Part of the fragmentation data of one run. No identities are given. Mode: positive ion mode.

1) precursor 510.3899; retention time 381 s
64.945:67|86.065:111|104.079:999|124.976:218|181.104:57|184.055:829|185.058:90|203.159:54|274.904:58|288.855:65|
323.182:52|359.187:56|369.102:56|373.157:72|418.791:54|508.472:57|510.393:464

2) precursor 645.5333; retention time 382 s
83.055:36|107.058:30|126.008:35|135.091:33|247.225:44|256.253:32|262.238:149|264.255:749|265.258:121|280.251:422|
281.255:59|282.263:35|283.274:36|325.203:57|327.221:191|341.196:59|343.213:33|500.479:225|501.481:72|502.494:789|
503.497:331|504.504:61|518.488:246|519.498:91|520.507:999|521.510:422|522.521:95|644.004:57

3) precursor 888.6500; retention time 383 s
104.079:341|158.943:67|184.056:176|264.253:98|280.248:66|325.205:87|327.217:64|339.176:68|350.030:57|368.044:141|
369.042:60|397.228:49|482.358:251|500.478:65|502.497:71|503.494:52|510.383:235|511.391:157|518.494:193|519.489:73|
520.504:374|521.516:199|522.518:67|587.540:61|701.614:69|803.528:47|870.631:52|888.652:999

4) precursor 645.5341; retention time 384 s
79.025:39|93.040:40|121.077:44|256.254:50|262.241:84|263.243:41|264.255:900|265.258:152|266.260:36|280.252:347|
281.252:70|325.208:34|327.219:150|341.201:57|500.483:196|501.486:46|502.494:999|503.498:482|504.504:65|518.491:217|
519.498:83|520.506:925|521.511:455|522.515:111|523.521:35|627.517:64|628.515:37|644.024:41

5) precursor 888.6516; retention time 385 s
104.079:494|184.055:190|226.938:58|264.256:75|280.250:109|350.031:110|355.177:52|368.045:278|369.044:59|464.353:54|
482.356:308|483.362:97|492.376:138|502.492:289|503.498:99|510.390:219|511.394:105|518.488:350|519.497:101|520.506:628|
521.511:154|522.512:77|572.352:56|573.353:71|869.532:60|870.644:143|871.645:73|888.651:999

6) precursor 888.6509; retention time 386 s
104.080:493|184.054:345|226.934:75|264.257:84|265.263:68|325.203:99|350.031:138|368.044:102|369.041:101|397.238:90|
482.361:407|492.378:59|500.471:59|501.477:67|502.486:160|503.504:95|510.390:228|511.392:156|518.487:249|519.490:192|
520.507:715|521.513:244|587.548:61|701.595:63|803.535:77|870.639:117|871.624:54|888.647:999

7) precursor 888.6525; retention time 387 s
104.080:442|184.054:331|264.255:115|280.251:62|325.204:102|350.026:175|368.040:135|397.232:110|464.341:65|482.354:360|
483.359:85|492.374:103|502.498:216|503.518:68|510.386:334|511.393:107|518.491:331|519.492:69|520.501:614|521.510:245|
522.502:63|544.315:96|572.347:131|587.552:86|588.549:78|870.641:142|871.652:71|888.650:999

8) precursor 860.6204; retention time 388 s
104.080:190|184.053:346|325.206:139|341.192:65|464.345:107|482.357:401|483.359:145|544.316:96|548.901:67|562.324:148|
722.797:54|858.609:60|860.621:999

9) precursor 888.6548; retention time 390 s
104.081:537|184.054:138|262.240:64|264.255:69|265.249:62|325.201:128|339.184:85|350.029:140|357.192:73|368.046:186|
482.355:315|483.363:89|500.486:132|502.491:190|503.509:97|510.388:267|511.386:92|518.496:139|519.495:183|520.505:713|
521.508:261|522.520:66|544.311:67|701.602:96|803.537:83|871.653:60|886.606:73|888.648:999

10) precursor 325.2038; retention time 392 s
96.055:187|105.041:206|133.077:223|137.006:201|186.203:999|190.094:190|209.012:182|222.879:217|232.903:187|283.305:182

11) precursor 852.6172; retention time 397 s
71.055:46|85.072:95|99.090:116|113.110:102|127.125:43|169.177:49|183.191:68|184.054:70|201.146:47|227.167:46|
291.289:44|324.265:39|339.187:64|425.295:106|428.310:131|429.315:69|520.803:40|665.582:130|666.592:67|667.607:999|
668.551:53|668.610:703|669.615:252|705.986:39

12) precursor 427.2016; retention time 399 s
84.999:999|95.055:81|144.079:261|187.131:79|224.915:84|234.972:79|267.253:90|285.275:87|300.298:79|311.282:536|
367.181:693|367.224:114|368.184:312|369.291:270

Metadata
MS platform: maXis
Sample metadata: run type: blank; method: C18 reverse phase, ESI positive, maXis
Title: Sarcophyton coral samples from Palau
Keywords: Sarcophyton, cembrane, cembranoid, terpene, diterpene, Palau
